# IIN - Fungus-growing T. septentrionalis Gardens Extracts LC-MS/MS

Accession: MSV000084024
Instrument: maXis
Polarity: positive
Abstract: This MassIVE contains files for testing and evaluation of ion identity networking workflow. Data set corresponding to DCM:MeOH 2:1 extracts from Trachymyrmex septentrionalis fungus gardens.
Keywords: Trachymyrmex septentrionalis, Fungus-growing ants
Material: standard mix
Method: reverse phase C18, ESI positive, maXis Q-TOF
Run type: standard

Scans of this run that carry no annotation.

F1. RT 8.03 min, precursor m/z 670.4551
114.902	141
117.091	172
196.874	101
233.186	101
242.846	141
263.086	105
291.225	87
313.215	103
337.276	117
393.944	98
435.164	116
436.725	76
446.776	117
487.303	89
494.448	148
507.377	135
546.151	99
552.024	87
576.496	121
582.845	96
582.884	202
588.318	128
621.926	141
622.026	911
623.041	298
629.092	168
668.498	155
670.459	999

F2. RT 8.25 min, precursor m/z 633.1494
164.931	104
242.847	146
256.041	83
264.988	119
301.058	129
303.058	138
335.246	117
355.073	173
357.085	125
372.110	204
429.079	96
431.082	207
465.079	52
469.206	104
505.363	92
574.445	79
575.226	61
631.538	173
633.152	999

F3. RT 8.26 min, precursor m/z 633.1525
167.059	58
223.060	117
224.068	116
225.056	71
227.037	61
268.999	87
283.050	64
285.003	69
286.011	76
287.008	68
299.068	105
300.084	65
301.063	84
329.242	73
330.270	107
341.008	62
341.050	62
344.012	111
355.086	71
356.070	114
357.063	209
360.057	67
361.004	61
361.028	84
362.026	60
377.062	62
479.234	59
633.155	999

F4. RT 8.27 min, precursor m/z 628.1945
167.053	202
185.887	155
205.971	88
207.030	115
223.067	495
224.063	145
225.045	209
226.043	285
267.000	300
281.051	333
285.011	538
286.008	145
287.011	113
298.079	102
299.060	355
300.066	131
339.034	113
341.020	168
343.001	99
355.072	999
356.069	423
359.025	320
371.119	137
372.099	195
373.090	145
382.351	97
429.100	150
625.053	89

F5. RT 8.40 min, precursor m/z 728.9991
140.063	97
190.900	168
196.006	126
216.932	161
228.169	104
262.857	163
269.040	150
271.960	95
286.809	124
307.112	153
342.767	111
347.782	250
371.232	146
400.743	161
414.886	124
435.191	97
442.338	91
560.978	79
562.626	79
563.496	131
631.480	77
642.793	126
655.156	106
669.255	117
670.991	104
725.652	100
727.375	124
728.992	999

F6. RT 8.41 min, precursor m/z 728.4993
117.095	218
130.916	150
218.125	220
282.838	140
284.828	78
285.939	167
296.177	146
303.083	119
322.131	155
444.712	142
446.748	190
455.703	85
468.886	142
493.398	85
604.991	148
631.557	93
643.988	106
665.056	108
728.492	999

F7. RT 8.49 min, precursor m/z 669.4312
163.913	102
167.031	75
190.903	70
282.820	110
284.806	82
286.813	40
313.293	72
338.845	44
342.786	77
384.730	64
385.037	59
405.907	44
407.171	57
500.927	73
527.692	79
533.384	76
578.968	93
614.944	68
621.954	44
622.029	999
623.051	125
624.033	57
646.439	102
654.445	62
667.230	52
667.388	63
669.433	463

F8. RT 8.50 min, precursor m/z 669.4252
121.012	61
180.089	61
227.199	51
262.264	69
285.817	69
324.063	58
342.757	47
353.974	48
407.324	92
433.292	89
446.705	73
448.967	59
470.764	56
484.330	83
540.019	48
575.644	52
620.899	49
621.904	42
622.026	999
622.094	45
623.030	306
624.876	40
626.910	43
628.845	69
633.419	43
669.420	348

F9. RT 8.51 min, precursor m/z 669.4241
140.064	68
147.086	60
164.117	78
207.194	54
208.887	81
235.132	85
240.858	77
302.061	65
333.962	71
339.124	79
342.778	51
344.776	51
369.035	43
384.325	77
385.012	49
424.732	47
451.915	50
452.683	76
502.031	80
547.525	47
564.958	86
621.946	55
622.025	999
623.037	85
643.497	45
667.077	44
667.250	77
669.423	474

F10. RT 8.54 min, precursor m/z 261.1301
167.072	100
191.112	82
217.892	115
231.944	44
261.132	999

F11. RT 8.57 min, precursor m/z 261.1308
162.113	109
170.095	109
184.102	180
261.131	999

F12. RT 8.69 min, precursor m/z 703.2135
137.060	142
151.043	153
167.034	164
223.063	541
267.000	309
267.998	145
281.053	442
285.008	358
297.085	301
299.059	726
300.052	145
340.157	145
341.018	301
342.005	147
355.065	999
356.068	478
357.061	312
359.029	585
360.028	455
371.098	663
372.105	211
373.079	177
429.088	311
431.077	159
435.059	147
445.113	246
516.790	139
672.475	144

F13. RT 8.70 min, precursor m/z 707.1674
167.054	22
223.064	28
223.204	19
225.063	42
281.050	39
282.058	70
299.066	39
301.059	26
304.014	24
341.020	21
343.021	34
344.025	32
352.098	23
355.030	20
355.069	33
356.070	31
357.068	74
358.072	24
359.040	57
360.034	35
361.026	47
372.102	31
410.759	20
418.044	20
430.077	21
430.280	28
448.128	23
707.170	999

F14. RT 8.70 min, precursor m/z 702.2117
149.051	180
223.066	338
224.068	233
225.049	230
227.022	80
239.101	101
281.052	399
284.817	99
285.010	411
286.023	95
287.011	195
299.065	614
300.054	158
301.060	118
341.020	221
355.069	999
356.070	190
357.075	232
359.030	546
360.030	293
361.232	81
371.096	245
372.099	84
373.076	91
429.085	330
430.086	135
431.102	117
534.988	80

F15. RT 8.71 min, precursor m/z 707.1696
175.107	82
179.065	69
207.090	73
217.080	69
223.063	78
224.062	66
225.065	91
238.111	72
244.844	77
286.020	132
291.160	106
297.137	89
341.016	83
342.013	96
346.010	68
356.071	85
357.066	71
359.061	69
362.032	103
368.282	83
373.132	69
429.094	69
431.089	92
432.015	97
530.850	85
542.964	66
591.540	65
707.163	999

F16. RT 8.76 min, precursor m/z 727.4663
188.905	165
190.902	103
251.124	97
274.069	59
284.813	217
319.208	113
321.978	160
338.904	59
344.784	82
350.865	82
356.110	70
395.002	97
450.314	68
452.714	59
547.158	60
587.590	84
589.307	73
606.467	109
609.013	132
643.383	97
647.975	63
649.407	82
685.440	90
727.467	999

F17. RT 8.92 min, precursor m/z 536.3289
233.230	107
239.234	79
253.045	504
254.045	141
262.234	76
271.006	76
271.053	158
281.294	68
282.277	214
285.825	114
287.804	142
290.794	84
309.103	999
310.102	162
316.102	70
318.790	76
319.792	85
354.802	65
365.166	591
365.233	149
366.168	128
380.823	89
396.353	68
408.792	67
410.795	69
421.234	108
518.395	78
533.312	81

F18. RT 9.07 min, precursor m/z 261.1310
115.963	171
125.073	214
163.098	104
200.876	106
210.887	131
237.895	139
261.130	999

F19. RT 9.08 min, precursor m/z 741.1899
140.906	105
147.063	163
149.053	145
151.044	110
167.059	298
170.093	118
197.012	151
221.084	205
225.044	170
239.092	409
240.092	137
281.050	795
283.034	160
299.065	999
299.191	108
300.055	199
302.064	125
341.019	268
343.021	176
344.969	331
355.072	209
359.023	285
415.036	728
416.063	108
417.042	179
430.089	113
475.011	151
704.568	113

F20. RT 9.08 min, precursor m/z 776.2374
140.067	96
149.043	123
190.904	139
223.067	283
266.997	182
281.049	396
282.048	102
285.009	211
297.081	192
299.062	456
300.069	268
301.122	112
341.012	369
342.010	110
343.018	93
344.986	112
355.067	999
355.118	96
356.070	501
357.066	289
359.032	463
360.028	179
360.052	107
366.365	91
371.110	391
373.087	110
429.086	206
445.125	191

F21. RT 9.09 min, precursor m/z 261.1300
133.965	136
136.088	95
219.050	87
243.094	126
261.131	999

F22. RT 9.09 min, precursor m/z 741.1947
137.036	69
147.064	274
149.046	426
150.045	75
167.053	174
169.053	82
221.076	84
225.043	145
239.096	135
240.095	93
281.050	528
283.050	92
285.007	212
299.061	999
300.063	337
301.055	92
326.963	142
341.016	457
343.029	81
344.977	111
345.008	80
355.070	291
359.031	418
360.035	73
400.986	67
415.039	247
429.089	121
431.096	66

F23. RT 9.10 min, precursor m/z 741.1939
136.062	88
149.047	424
149.072	85
167.055	661
168.060	142
207.029	83
221.089	116
225.044	339
239.094	414
240.096	130
245.072	95
281.052	485
282.057	198
285.008	224
299.061	999
300.072	191
341.024	234
342.033	170
343.014	143
345.983	77
355.078	121
359.029	318
360.031	99
361.034	117
415.035	158
416.010	120
429.085	133
503.109	165

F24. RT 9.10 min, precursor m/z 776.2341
149.046	233
167.061	130
176.113	126
185.082	112
190.845	139
223.062	304
225.045	120
266.998	126
267.990	111
276.982	117
281.047	234
281.101	115
282.005	139
282.056	101
287.039	111
299.059	343
341.023	178
343.016	151
355.067	999
356.077	358
357.068	297
359.027	269
371.097	151
429.083	123
435.032	105
503.112	106
511.091	111
631.207	114

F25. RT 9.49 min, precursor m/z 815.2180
148.069	96
149.046	368
167.056	241
207.032	170
221.086	271
222.091	103
239.092	300
240.101	100
266.997	95
281.051	148
282.053	68
283.043	74
285.014	250
299.064	440
300.068	210
301.056	103
315.033	79
341.017	132
355.073	999
356.072	389
357.061	109
359.028	191
361.052	79
401.986	75
415.039	290
419.000	183
420.000	90
429.095	74

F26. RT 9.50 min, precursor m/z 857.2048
226.040	58
254.078	62
268.980	74
282.050	53
297.079	70
301.063	125
355.058	65
355.087	69
356.073	149
357.065	97
358.060	106
359.059	98
360.038	59
361.022	51
362.032	115
366.722	74
373.124	97
374.089	58
414.997	57
451.019	66
490.379	56
513.001	58
573.116	56
635.143	76
754.847	52
853.592	56
855.202	999
857.198	815

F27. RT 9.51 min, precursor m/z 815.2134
149.045	208
167.053	269
221.086	198
222.083	110
225.042	210
239.096	134
241.100	88
266.997	117
281.049	140
283.045	135
285.006	203
299.059	568
300.065	108
326.969	91
341.020	110
342.020	84
344.978	103
346.984	83
355.069	999
356.069	246
357.069	153
359.027	89
400.980	80
415.035	183
416.037	97
429.081	174
430.093	123
587.542	81

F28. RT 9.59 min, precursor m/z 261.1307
106.062	93
135.046	138
176.135	86
197.878	66
203.084	45
203.138	108
205.064	86
212.875	93
216.899	114
217.922	138
218.134	132
219.123	111
231.064	129
243.880	53
256.889	78
259.125	78
261.130	999

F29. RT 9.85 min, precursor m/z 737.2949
115.964	127
171.007	142
174.963	70
189.053	142
191.104	95
192.082	107
200.022	98
274.996	128
286.130	121
308.258	105
319.110	79
338.061	121
339.235	124
345.130	260
399.174	113
457.260	525
477.116	110
565.380	145
569.386	999
570.379	583
571.389	266
593.983	86
594.480	78
611.268	75
617.537	92
697.023	84
718.246	134
735.440	185

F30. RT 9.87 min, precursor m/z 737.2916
125.080	145
131.032	90
149.046	95
157.121	112
191.076	98
197.990	80
221.088	119
227.028	116
256.088	88
268.952	106
378.966	80
379.212	93
380.834	106
401.244	120
429.146	79
457.251	211
469.071	90
479.919	82
496.220	82
515.056	74
569.378	999
570.382	464
571.380	257
577.521	75
592.319	85
693.041	77
707.304	83
735.468	157

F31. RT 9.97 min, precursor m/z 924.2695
149.048	53
167.055	80
223.066	181
225.048	116
239.092	109
267.997	52
281.052	155
282.052	79
285.012	170
286.007	68
297.080	79
299.063	290
341.023	106
342.019	82
355.070	999
356.026	53
356.070	347
357.071	162
359.025	231
360.033	66
371.103	352
372.101	143
373.094	146
415.035	76
429.087	388
430.092	112
431.084	129
445.127	60

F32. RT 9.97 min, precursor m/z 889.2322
149.048	187
198.083	142
221.086	261
225.039	201
239.093	654
274.098	156
281.051	539
285.014	297
299.067	279
300.028	183
341.027	187
342.018	343
355.068	999
356.068	304
358.068	153
359.023	635
360.021	181
361.036	162
400.976	212
415.044	195
416.037	164
419.986	137
429.090	741
431.085	229
504.097	140
593.273	137
659.098	133
707.466	156

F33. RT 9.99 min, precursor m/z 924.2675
181.948	66
223.064	329
224.060	102
231.023	90
239.096	84
266.981	60
267.000	77
281.050	181
282.047	77
285.003	100
299.063	148
341.012	115
355.068	999
356.060	220
356.094	61
359.025	200
360.022	129
361.020	152
371.102	230
372.124	63
373.090	104
417.035	106
429.081	204
430.093	96
445.119	294
447.137	117
505.109	64
587.173	76

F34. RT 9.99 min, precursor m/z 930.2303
173.080	173
205.191	143
205.975	150
223.069	258
266.993	156
281.051	360
282.053	147
285.013	220
286.013	178
296.035	171
300.062	175
341.020	216
343.026	138
355.063	258
356.074	354
357.068	190
357.162	194
361.026	164
418.056	181
431.093	266
432.079	166
441.129	188
451.137	171
555.415	162
707.145	147
744.848	149
763.312	137
930.228	999

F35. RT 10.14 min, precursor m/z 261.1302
126.979	145
144.082	145
161.094	178
164.108	121
168.988	182
172.869	91
193.089	135
193.998	135
202.868	321
204.852	188
209.086	113
215.008	115
219.143	222
220.885	277
225.916	121
228.892	99
261.133	999

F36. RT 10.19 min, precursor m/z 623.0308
125.993	168
208.966	57
227.991	73
269.932	132
270.982	62
274.905	61
287.946	67
329.959	108
331.947	57
351.961	97
353.962	106
393.967	326
395.979	68
411.983	62
413.980	187
414.960	63
415.977	137
416.951	64
455.989	171
457.991	76
475.998	125
477.994	371
495.995	67
540.007	999
541.006	174
557.953	68
558.021	211
621.407	58

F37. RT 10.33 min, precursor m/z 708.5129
278.965	81
291.113	113
294.940	78
318.771	71
344.010	74
363.164	108
371.076	87
394.815	73
423.134	100
439.202	85
440.199	64
465.012	85
495.264	698
496.270	316
497.278	70
501.040	73
511.218	64
551.330	950
551.386	65
552.328	534
558.014	64
607.391	999
608.395	211
609.418	142
612.790	102
663.381	89
663.445	483
664.466	84

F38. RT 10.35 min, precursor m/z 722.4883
495.270	241
496.270	78
551.330	226
552.336	54
607.382	183
608.387	95
663.459	120
664.462	52
665.458	43
685.438	999
686.441	62

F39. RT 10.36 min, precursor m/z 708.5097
124.078	48
189.015	46
378.150	42
437.030	47
439.209	325
495.265	999
496.266	253
551.268	78
551.329	680
552.338	294
553.342	86
607.391	535
608.386	194
608.506	41
663.456	379
664.464	161
665.448	56
666.817	40
705.476	57

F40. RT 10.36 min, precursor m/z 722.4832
148.954	42
386.983	45
439.206	58
495.262	243
496.269	137
551.327	274
552.335	54
583.974	42
607.391	124
608.394	40
663.434	61
685.233	46
685.441	999
686.427	56
703.444	54

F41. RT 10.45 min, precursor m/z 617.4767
136.043	60
162.986	93
190.994	50
236.992	81
246.022	87
268.911	75
314.892	54
358.762	51
374.983	81
393.948	47
460.998	85
464.194	91
475.098	76
483.272	76
540.025	91
559.515	999
560.527	411
561.538	56
571.005	69
615.581	169

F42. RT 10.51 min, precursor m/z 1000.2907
158.984	172
175.035	271
181.945	188
189.098	228
208.030	271
223.066	378
263.922	179
281.056	366
295.098	190
297.079	310
299.061	249
300.063	301
329.933	176
341.028	316
341.233	170
342.018	244
355.068	999
356.064	190
359.024	488
361.021	219
371.102	249
429.094	373
431.097	188
559.508	185
561.532	210
595.891	165
647.375	181
917.959	179

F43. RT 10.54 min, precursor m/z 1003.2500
155.959	193
163.976	160
266.998	154
283.048	228
289.942	160
303.086	163
311.006	145
317.041	189
355.063	145
357.065	340
359.035	156
360.441	152
382.990	134
407.347	184
431.085	165
445.131	150
527.285	212
555.486	167
559.560	171
667.163	184
679.545	130
742.807	171
831.065	150
866.876	145
902.970	175
999.451	137
1001.684	139
1003.260	999

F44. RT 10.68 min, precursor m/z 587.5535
204.021	226
226.028	127
265.957	115
275.069	154
276.828	166
283.084	89
305.944	107
329.164	235
386.983	77
429.002	63
436.118	91
441.018	101
505.042	87
527.008	55
539.254	103
544.003	105
584.998	119
587.547	999

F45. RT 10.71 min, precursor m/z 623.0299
125.987	194
175.947	107
181.951	130
206.975	124
247.972	110
269.931	169
290.919	139
291.995	107
309.948	116
311.917	105
317.953	132
329.981	115
349.958	214
352.941	115
385.179	115
393.971	248
413.980	198
415.984	163
447.192	141
455.985	111
456.158	115
475.993	207
477.991	310
540.003	999
540.993	113
558.008	426
578.978	156
623.026	715

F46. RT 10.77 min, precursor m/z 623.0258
156.991	235
161.017	173
170.024	184
218.926	189
259.085	170
267.052	186
278.838	192
287.957	189
331.374	186
331.958	235
338.108	186
349.964	189
350.986	181
352.954	189
411.977	200
415.978	216
416.965	173
435.978	176
477.003	224
477.988	421
494.012	192
540.015	999
542.959	184
557.049	184
558.021	459
561.358	259
582.136	208
623.030	985

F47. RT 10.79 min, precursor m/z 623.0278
117.959	116
123.998	166
191.958	158
231.096	187
241.991	112
243.939	146
249.104	146
265.959	108
268.996	117
269.921	117
289.859	141
290.944	141
352.035	179
369.149	112
413.974	144
415.984	489
455.987	296
476.007	225
477.988	227
478.991	117
489.225	125
496.003	139
540.007	683
541.007	208
558.023	381
559.019	152
578.985	102
623.031	999

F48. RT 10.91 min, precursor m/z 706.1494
129.984	626
132.988	782
215.095	773
216.928	617
218.994	600
246.015	738
255.040	704
269.024	843
273.027	600
277.018	547
299.086	626
339.139	608
351.009	556
357.069	582
359.024	904
374.926	895
390.941	686
410.024	591
481.312	608
498.975	999
577.039	730
608.391	626
622.036	973
625.093	600
639.272	704
647.209	643
662.050	600
703.599	678

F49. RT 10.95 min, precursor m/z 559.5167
158.966	130
173.918	115
175.035	93
189.003	78
204.975	144
217.076	121
226.949	113
239.031	111
254.970	94
265.963	122
280.946	100
288.145	99
304.069	71
310.840	61
322.973	102
330.846	88
354.967	83
370.911	55
423.116	130
425.001	110
433.194	104
461.983	105
474.152	91
490.444	94
493.000	53
513.319	63
516.980	121
559.523	999

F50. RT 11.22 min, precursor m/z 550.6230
140.072	146
196.895	91
208.946	151
226.945	138
227.029	91
229.073	138
254.989	257
270.083	124
275.014	135
275.086	106
306.888	173
320.940	101
326.002	101
329.159	106
354.973	123
374.998	91
376.151	163
396.983	116
415.017	89
418.069	108
439.000	98
447.224	145
483.980	133
485.120	126
487.907	103
503.085	190
533.261	96
550.622	999

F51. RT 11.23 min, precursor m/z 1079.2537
147.005	92
156.979	104
264.969	87
265.958	125
273.155	181
284.931	87
334.933	119
350.261	85
358.947	99
373.089	95
442.899	85
462.997	104
474.954	102
475.022	104
609.943	83
624.961	88
636.779	87
692.955	126
705.151	116
739.342	109
746.332	85
805.978	97
815.015	108
884.696	83
1076.786	81
1077.116	143
1077.256	999
1079.265	793
